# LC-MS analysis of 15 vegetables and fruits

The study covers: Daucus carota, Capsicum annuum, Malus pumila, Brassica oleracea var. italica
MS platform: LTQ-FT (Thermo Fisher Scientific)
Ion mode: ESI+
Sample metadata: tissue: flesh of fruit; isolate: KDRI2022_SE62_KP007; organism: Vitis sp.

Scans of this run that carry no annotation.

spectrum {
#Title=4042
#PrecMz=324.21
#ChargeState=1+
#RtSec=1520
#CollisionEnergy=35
#mass,Rel. Int.
268.11,999
}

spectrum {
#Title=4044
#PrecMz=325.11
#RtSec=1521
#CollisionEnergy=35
#mass,Rel. Int.
268.16,999
269.16,203
289.10,48
}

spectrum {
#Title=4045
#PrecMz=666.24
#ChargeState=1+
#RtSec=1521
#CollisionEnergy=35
#mass,Rel. Int.
648.32,999
459.12,674
562.10,410
516.60,330
558.02,205
462.35,169
629.72,158
648.99,154
642.68,126
457.56,120
597.83,109
313.06,98
498.03,94
325.06,94
}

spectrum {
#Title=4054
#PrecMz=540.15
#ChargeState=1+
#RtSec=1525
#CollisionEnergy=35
#mass,Rel. Int.
411.13,999
336.05,518
307.99,118
465.09,110
522.25,66
335.09,57
334.10,47
233.07,46
}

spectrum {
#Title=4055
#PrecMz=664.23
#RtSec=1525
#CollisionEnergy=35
#mass,Rel. Int.
628.00,999
364.99,773
646.64,575
402.05,562
441.76,514
346.87,471
628.82,450
646.00,445
501.64,278
548.46,260
438.70,241
473.13,211
298.02,211
270.93,207
}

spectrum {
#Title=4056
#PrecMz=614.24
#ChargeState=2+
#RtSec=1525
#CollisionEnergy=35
#mass,Rel. Int.
436.57,999
509.87,784
567.87,657
595.93,555
920.40,537
174.19,457
308.79,442
349.33,429
596.69,343
396.12,315
597.34,289
433.22,258
176.75,247
485.26,243
}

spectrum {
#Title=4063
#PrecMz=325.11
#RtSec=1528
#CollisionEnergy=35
#mass,Rel. Int.
268.16,999
269.13,207
288.79,80
}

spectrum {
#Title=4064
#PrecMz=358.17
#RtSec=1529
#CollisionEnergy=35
#mass,Rel. Int.
294.93,999
258.77,290
340.31,281
341.02,239
196.06,230
208.85,178
151.01,128
326.24,73
226.08,68
114.91,46
352.08,44
162.93,44
276.97,40
}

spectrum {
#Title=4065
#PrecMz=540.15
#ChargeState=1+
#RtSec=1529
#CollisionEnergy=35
#mass,Rel. Int.
411.19,999
335.99,624
522.14,143
465.18,124
308.08,98
334.03,71
393.08,49
}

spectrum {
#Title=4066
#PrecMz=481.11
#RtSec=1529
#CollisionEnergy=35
#mass,Rel. Int.
352.08,999
463.18,84
}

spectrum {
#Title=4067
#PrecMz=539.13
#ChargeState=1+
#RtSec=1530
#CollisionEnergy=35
#mass,Rel. Int.
335.00,999
334.03,820
410.15,719
409.07,518
521.27,188
307.11,83
231.01,74
520.28,65
306.05,64
}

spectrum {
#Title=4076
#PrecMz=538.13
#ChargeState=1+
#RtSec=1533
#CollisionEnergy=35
#mass,Rel. Int.
334.05,999
409.09,728
520.22,110
306.01,104
231.10,60
317.16,56
}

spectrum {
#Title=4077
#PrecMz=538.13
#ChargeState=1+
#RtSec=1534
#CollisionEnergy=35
#mass,Rel. Int.
411.12,999
336.06,606
465.22,116
522.18,105
308.18,100
335.13,69
410.16,55
334.13,46
318.99,45
233.01,44
}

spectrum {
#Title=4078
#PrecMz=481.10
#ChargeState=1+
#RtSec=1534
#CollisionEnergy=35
#mass,Rel. Int.
352.18,999
463.27,78
}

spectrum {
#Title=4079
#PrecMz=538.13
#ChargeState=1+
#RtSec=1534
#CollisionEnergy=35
#mass,Rel. Int.
334.07,999
335.03,896
410.09,703
409.09,637
306.12,143
521.27,122
230.98,89
307.15,62
520.18,54
318.13,50
317.07,41
}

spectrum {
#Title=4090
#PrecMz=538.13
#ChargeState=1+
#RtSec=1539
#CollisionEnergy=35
#mass,Rel. Int.
334.02,999
409.10,679
306.00,118
520.23,106
231.10,63
317.12,44
}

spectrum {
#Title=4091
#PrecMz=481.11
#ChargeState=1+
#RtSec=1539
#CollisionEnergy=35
#mass,Rel. Int.
352.08,999
463.21,61
}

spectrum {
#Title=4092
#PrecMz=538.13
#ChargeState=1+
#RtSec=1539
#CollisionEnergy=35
#mass,Rel. Int.
334.03,999
335.15,865
410.16,775
409.07,735
521.30,153
306.01,107
520.24,100
307.10,87
231.01,81
318.05,68
316.92,49
}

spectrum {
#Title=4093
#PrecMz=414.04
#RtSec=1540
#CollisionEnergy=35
#mass,Rel. Int.
324.05,999
395.80,271
294.08,132
}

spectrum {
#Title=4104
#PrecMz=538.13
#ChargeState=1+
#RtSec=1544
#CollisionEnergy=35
#mass,Rel. Int.
334.04,999
409.08,736
520.20,116
306.12,108
231.14,61
317.04,57
}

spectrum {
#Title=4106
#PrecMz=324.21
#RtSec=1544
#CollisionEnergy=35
#mass,Rel. Int.
268.15,999
}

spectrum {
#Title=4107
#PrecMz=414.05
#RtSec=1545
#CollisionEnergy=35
#mass,Rel. Int.
324.08,999
294.09,110
395.44,73
396.06,66
}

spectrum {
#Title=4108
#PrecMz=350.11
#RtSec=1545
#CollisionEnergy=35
#mass,Rel. Int.
332.96,999
332.30,192
171.00,187
180.06,44
}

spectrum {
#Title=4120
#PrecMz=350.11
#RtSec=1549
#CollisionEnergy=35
#mass,Rel. Int.
333.02,999
332.38,242
170.99,193
}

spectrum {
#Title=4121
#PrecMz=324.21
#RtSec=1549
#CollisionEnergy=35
#mass,Rel. Int.
268.14,999
}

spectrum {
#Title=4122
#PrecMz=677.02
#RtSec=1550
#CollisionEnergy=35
#mass,Rel. Int.
602.97,999
578.49,624
544.13,520
659.39,435
514.25,407
471.17,295
587.23,273
372.19,209
459.38,200
562.86,133
437.43,114
658.45,114
497.12,105
640.06,78
}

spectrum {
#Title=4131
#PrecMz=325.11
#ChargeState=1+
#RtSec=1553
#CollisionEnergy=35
#mass,Rel. Int.
268.17,999
288.88,187
269.18,181
271.04,49
}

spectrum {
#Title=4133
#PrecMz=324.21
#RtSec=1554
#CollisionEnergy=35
#mass,Rel. Int.
268.14,999
}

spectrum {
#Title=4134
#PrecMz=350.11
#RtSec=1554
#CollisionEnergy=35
#mass,Rel. Int.
332.98,999
171.02,196
332.21,181
305.61,57
}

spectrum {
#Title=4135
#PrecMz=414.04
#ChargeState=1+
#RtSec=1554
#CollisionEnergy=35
#mass,Rel. Int.
324.09,999
396.09,190
294.12,117
369.29,58
395.38,57
}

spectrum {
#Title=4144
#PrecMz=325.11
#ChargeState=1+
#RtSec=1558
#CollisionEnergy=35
#mass,Rel. Int.
268.15,999
269.24,192
288.83,183
}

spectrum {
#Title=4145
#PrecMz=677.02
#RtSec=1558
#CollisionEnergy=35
#mass,Rel. Int.
544.51,999
614.37,935
304.96,684
474.39,478
502.83,474
454.07,469
659.04,456
641.02,447
623.28,283
498.74,199
347.98,176
302.16,153
514.38,143
366.20,120
}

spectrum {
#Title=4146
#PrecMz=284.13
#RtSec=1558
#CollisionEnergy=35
#mass,Rel. Int.
266.77,999
239.10,80
180.03,52
247.40,44
163.00,41
}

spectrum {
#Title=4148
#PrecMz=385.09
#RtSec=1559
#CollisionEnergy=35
#mass,Rel. Int.
367.11,999
294.99,857
276.89,476
325.03,473
349.13,347
366.38,161
348.52,114
259.02,101
307.02,86
336.80,84
265.10,65
330.93,54
264.10,49
365.56,42
}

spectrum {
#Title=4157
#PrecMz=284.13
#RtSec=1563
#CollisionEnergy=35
#mass,Rel. Int.
267.00,999
266.39,241
179.93,77
162.85,75
239.21,54
}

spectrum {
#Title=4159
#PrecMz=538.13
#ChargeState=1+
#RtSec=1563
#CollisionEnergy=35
#mass,Rel. Int.
333.99,999
335.09,932
409.08,776
410.13,678
521.32,182
306.04,148
520.32,70
307.18,65
231.09,64
317.15,56
318.08,46
232.13,46
}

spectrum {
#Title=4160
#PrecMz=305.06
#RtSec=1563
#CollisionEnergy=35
#mass,Rel. Int.
287.17,999
218.97,549
286.03,442
263.97,432
295.96,394
144.16,388
263.02,359
259.12,322
269.27,305
143.10,249
261.13,248
165.10,216
129.89,158
285.26,157
}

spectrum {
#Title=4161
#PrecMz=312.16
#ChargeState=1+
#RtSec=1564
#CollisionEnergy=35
#mass,Rel. Int.
270.82,999
294.13,781
261.78,549
222.07,513
180.02,386
284.19,362
266.28,307
131.90,290
267.07,241
305.59,228
162.97,202
295.50,182
306.67,179
223.27,177
}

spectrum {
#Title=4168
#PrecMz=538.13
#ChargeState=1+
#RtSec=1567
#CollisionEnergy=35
#mass,Rel. Int.
334.03,999
409.14,772
520.27,118
306.14,109
231.08,65
}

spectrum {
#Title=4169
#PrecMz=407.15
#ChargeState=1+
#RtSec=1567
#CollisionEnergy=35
#mass,Rel. Int.
275.19,999
317.16,179
389.06,120
361.32,52
371.00,50
276.06,46
393.31,42
}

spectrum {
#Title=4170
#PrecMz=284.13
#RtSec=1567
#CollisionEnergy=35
#mass,Rel. Int.
266.88,999
266.22,194
162.95,67
265.36,66
239.11,66
180.06,58
}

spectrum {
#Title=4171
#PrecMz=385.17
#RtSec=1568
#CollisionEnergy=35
#mass,Rel. Int.
367.08,999
294.92,988
325.00,657
276.96,495
349.15,319
259.03,156
252.99,121
307.03,118
337.10,70
222.98,57
264.89,51
320.71,44
}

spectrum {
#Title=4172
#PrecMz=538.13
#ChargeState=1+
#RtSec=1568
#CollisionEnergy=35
#mass,Rel. Int.
411.09,999
336.02,512
522.23,117
308.14,117
465.23,99
233.17,43
}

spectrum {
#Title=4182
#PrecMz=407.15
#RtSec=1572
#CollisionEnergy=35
#mass,Rel. Int.
275.20,999
317.13,237
389.07,100
276.14,41
}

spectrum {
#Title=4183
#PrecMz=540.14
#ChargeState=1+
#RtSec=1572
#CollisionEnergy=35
#mass,Rel. Int.
411.14,999
336.10,436
465.16,167
308.17,114
522.15,86
233.05,50
393.13,44
318.04,43
}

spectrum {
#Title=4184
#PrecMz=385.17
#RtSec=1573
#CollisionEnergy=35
#mass,Rel. Int.
366.99,999
295.02,874
325.04,562
349.01,452
276.92,371
258.98,218
252.99,143
264.95,106
307.03,104
}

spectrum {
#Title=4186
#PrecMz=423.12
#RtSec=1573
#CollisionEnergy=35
#mass,Rel. Int.
358.73,999
377.11,636
385.64,461
171.98,392
405.30,340
387.34,196
414.34,172
404.20,140
415.11,123
268.26,122
175.19,113
260.95,106
386.41,99
333.67,90
}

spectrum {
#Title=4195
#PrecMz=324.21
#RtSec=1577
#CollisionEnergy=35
#mass,Rel. Int.
268.10,999
}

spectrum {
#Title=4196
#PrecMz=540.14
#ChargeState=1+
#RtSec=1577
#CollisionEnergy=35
#mass,Rel. Int.
411.09,999
336.10,345
465.16,128
308.16,127
522.12,106
393.16,42
}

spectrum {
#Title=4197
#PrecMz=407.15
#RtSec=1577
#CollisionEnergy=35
#mass,Rel. Int.
275.15,999
317.11,144
389.11,73
276.20,51
361.27,50
}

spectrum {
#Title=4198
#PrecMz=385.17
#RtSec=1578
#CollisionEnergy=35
#mass,Rel. Int.
367.00,999
294.94,824
276.90,560
325.07,513
348.98,415
253.11,117
264.88,108
259.08,105
306.78,50
}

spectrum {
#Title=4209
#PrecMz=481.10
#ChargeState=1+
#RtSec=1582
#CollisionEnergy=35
#mass,Rel. Int.
352.08,999
463.16,56
}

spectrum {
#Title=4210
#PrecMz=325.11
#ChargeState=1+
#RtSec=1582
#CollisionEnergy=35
#mass,Rel. Int.
268.16,999
269.17,169
288.84,130
}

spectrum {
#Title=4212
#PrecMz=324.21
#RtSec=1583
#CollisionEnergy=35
#mass,Rel. Int.
268.13,999
}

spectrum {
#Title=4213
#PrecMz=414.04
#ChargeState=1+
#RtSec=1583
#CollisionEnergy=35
#mass,Rel. Int.
324.06,999
294.04,141
395.62,104
396.28,89
}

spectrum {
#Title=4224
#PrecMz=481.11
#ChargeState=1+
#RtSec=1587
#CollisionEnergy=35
#mass,Rel. Int.
352.07,999
463.21,69
}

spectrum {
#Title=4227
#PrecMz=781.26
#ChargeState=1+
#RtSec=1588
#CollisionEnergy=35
#mass,Rel. Int.
655.49,999
763.09,604
754.33,246
691.06,200
651.88,172
262.22,158
590.98,145
762.03,107
772.57,99
633.39,92
628.78,82
438.60,62
508.17,61
449.18,61
}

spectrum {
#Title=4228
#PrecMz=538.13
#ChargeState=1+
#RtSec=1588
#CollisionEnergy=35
#mass,Rel. Int.
334.05,999
409.05,667
520.18,108
306.09,100
231.08,63
317.06,56
}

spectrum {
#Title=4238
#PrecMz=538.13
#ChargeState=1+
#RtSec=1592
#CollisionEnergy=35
#mass,Rel. Int.
334.04,999
409.06,714
306.12,117
520.22,102
231.08,60
317.03,56
}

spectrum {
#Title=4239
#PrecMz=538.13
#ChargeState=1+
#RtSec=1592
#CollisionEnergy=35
#mass,Rel. Int.
334.07,999
335.04,971
410.07,795
409.08,635
521.22,179
306.02,105
307.04,95
231.04,82
520.19,43
318.15,43
}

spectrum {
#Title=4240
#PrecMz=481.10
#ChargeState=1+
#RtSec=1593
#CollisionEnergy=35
#mass,Rel. Int.
352.18,999
463.22,75
}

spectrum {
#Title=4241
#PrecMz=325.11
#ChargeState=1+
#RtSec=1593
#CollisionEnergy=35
#mass,Rel. Int.
268.18,999
269.28,189
288.85,134
270.98,42
}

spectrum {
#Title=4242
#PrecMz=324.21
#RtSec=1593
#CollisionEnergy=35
#mass,Rel. Int.
268.17,999
}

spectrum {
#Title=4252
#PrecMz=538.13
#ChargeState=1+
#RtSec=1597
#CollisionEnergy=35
#mass,Rel. Int.
334.04,999
409.09,844
335.15,757
410.11,644
521.21,126
306.12,121
230.99,78
307.17,61
520.19,57
}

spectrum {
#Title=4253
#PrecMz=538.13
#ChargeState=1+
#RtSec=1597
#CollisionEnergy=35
#mass,Rel. Int.
336.01,999
411.09,819
410.26,386
335.06,359
334.04,249
522.21,135
409.08,128
308.06,122
231.08,56
521.24,46
465.21,45
319.18,44
}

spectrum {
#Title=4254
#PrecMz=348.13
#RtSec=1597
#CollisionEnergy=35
#mass,Rel. Int.
168.94,999
303.17,327
150.91,231
277.11,196
259.14,171
123.00,155
180.02,91
186.01,74
330.92,55
230.99,46
}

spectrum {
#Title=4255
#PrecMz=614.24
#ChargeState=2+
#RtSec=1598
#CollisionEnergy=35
#mass,Rel. Int.
595.92,999
546.58,495
533.35,494
342.10,388
485.10,388
487.91,367
286.93,326
468.46,322
440.14,260
614.59,258
334.31,187
539.08,181
689.43,179
306.92,159
}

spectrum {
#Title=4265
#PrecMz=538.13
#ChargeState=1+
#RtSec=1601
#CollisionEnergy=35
#mass,Rel. Int.
334.07,999
335.04,973
410.06,815
409.09,701
521.21,173
306.05,125
307.07,99
231.00,67
318.19,47
317.16,41
}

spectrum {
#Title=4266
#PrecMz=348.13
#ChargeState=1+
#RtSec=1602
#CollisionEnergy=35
#mass,Rel. Int.
168.90,999
303.11,449
277.07,284
150.88,273
259.13,268
122.96,153
180.00,72
185.92,69
203.07,66
330.85,56
231.10,43
}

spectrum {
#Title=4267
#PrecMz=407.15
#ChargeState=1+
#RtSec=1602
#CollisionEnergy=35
#mass,Rel. Int.
275.10,999
317.15,139
276.08,53
389.19,51
}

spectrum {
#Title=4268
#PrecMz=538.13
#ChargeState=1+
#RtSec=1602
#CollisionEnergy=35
#mass,Rel. Int.
411.09,999
336.02,929
335.10,603
410.14,465
334.06,319
409.19,249
522.30,149
308.11,110
521.22,96
465.14,59
319.13,54
231.01,45
}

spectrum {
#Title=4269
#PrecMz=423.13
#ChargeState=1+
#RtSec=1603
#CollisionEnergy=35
#mass,Rel. Int.
405.21,999
377.22,813
358.84,675
387.12,579
172.00,436
243.85,404
404.20,334
351.23,315
339.24,307
214.20,294
226.06,254
357.70,249
237.17,243
261.17,230
}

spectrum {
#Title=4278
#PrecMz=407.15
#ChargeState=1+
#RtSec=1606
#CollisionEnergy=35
#mass,Rel. Int.
275.09,999
317.24,143
276.17,107
335.30,51
389.22,49
398.23,44
}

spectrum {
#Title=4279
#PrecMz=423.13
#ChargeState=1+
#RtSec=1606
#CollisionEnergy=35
#mass,Rel. Int.
377.16,999
405.28,752
404.22,540
333.12,471
261.11,454
385.96,404
358.50,362
369.17,352
339.38,349
360.22,311
276.29,273
260.32,214
408.09,185
385.14,182
}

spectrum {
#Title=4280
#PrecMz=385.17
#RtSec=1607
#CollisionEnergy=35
#mass,Rel. Int.
367.04,999
295.05,808
325.02,639
253.08,451
276.96,445
349.09,420
258.96,206
306.89,118
222.87,96
264.98,60
162.88,48
}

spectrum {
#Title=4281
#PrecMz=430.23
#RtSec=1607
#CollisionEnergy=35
#mass,Rel. Int.
253.00,999
385.04,299
223.01,280
294.94,198
384.35,128
258.71,87
162.97,59
}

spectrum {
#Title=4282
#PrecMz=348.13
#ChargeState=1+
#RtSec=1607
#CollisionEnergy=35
#mass,Rel. Int.
303.21,999
259.12,594
277.07,584
168.93,460
203.05,154
231.02,146
151.02,106
330.26,96
302.31,92
122.99,83
214.10,64
180.00,53
185.95,53
}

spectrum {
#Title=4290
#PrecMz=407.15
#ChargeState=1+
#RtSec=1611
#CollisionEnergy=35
#mass,Rel. Int.
275.07,999
317.10,341
388.97,123
361.27,85
}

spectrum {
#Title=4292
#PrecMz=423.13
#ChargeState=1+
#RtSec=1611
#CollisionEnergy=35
#mass,Rel. Int.
404.76,999
377.30,900
359.14,733
354.63,467
385.74,410
405.58,408
408.14,346
369.18,337
322.23,249
256.57,244
172.20,241
363.94,237
303.16,233
298.12,205
}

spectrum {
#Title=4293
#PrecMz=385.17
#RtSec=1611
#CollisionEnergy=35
#mass,Rel. Int.
367.00,999
294.88,904
325.03,579
277.02,422
349.12,405
252.98,206
259.07,160
336.95,120
307.00,103
265.06,78
330.90,42
}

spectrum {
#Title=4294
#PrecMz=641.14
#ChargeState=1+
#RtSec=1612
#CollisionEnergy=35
#mass,Rel. Int.
566.13,999
512.21,61
623.27,50
538.22,48
548.19,45
437.06,42
}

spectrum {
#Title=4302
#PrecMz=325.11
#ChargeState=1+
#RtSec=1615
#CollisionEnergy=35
#mass,Rel. Int.
268.16,999
269.17,189
288.81,123
}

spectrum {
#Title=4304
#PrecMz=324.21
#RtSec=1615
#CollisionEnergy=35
#mass,Rel. Int.
268.14,999
}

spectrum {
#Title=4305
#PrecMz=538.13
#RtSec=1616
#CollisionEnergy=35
#mass,Rel. Int.
334.03,999
409.11,845
520.20,142
473.86,93
306.00,89
230.97,72
317.12,69
}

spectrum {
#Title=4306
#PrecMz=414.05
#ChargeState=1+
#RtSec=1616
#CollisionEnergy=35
#mass,Rel. Int.
324.06,999
395.25,141
396.07,121
294.07,86
301.17,65
}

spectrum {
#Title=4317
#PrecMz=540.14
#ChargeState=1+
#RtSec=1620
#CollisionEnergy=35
#mass,Rel. Int.
411.11,999
336.02,370
465.22,142
522.13,92
308.07,91
393.22,52
233.06,45
}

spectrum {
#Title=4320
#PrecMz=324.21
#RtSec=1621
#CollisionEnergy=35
#mass,Rel. Int.
268.16,999
}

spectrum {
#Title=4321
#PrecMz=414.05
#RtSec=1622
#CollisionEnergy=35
#mass,Rel. Int.
324.04,999
293.93,168
395.60,126
396.25,56
}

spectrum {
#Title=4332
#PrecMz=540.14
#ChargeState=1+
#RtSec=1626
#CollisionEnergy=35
#mass,Rel. Int.
411.18,999
336.06,325
465.13,136
308.14,107
522.15,87
393.14,44
}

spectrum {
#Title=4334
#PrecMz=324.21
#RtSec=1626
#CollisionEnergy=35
#mass,Rel. Int.
268.13,999
}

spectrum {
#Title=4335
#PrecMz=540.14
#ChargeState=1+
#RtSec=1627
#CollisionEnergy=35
#mass,Rel. Int.
412.13,999
411.07,537
336.13,244
337.22,240
466.12,198
308.10,114
523.25,95
309.20,74
233.03,49
465.10,43
522.45,41
}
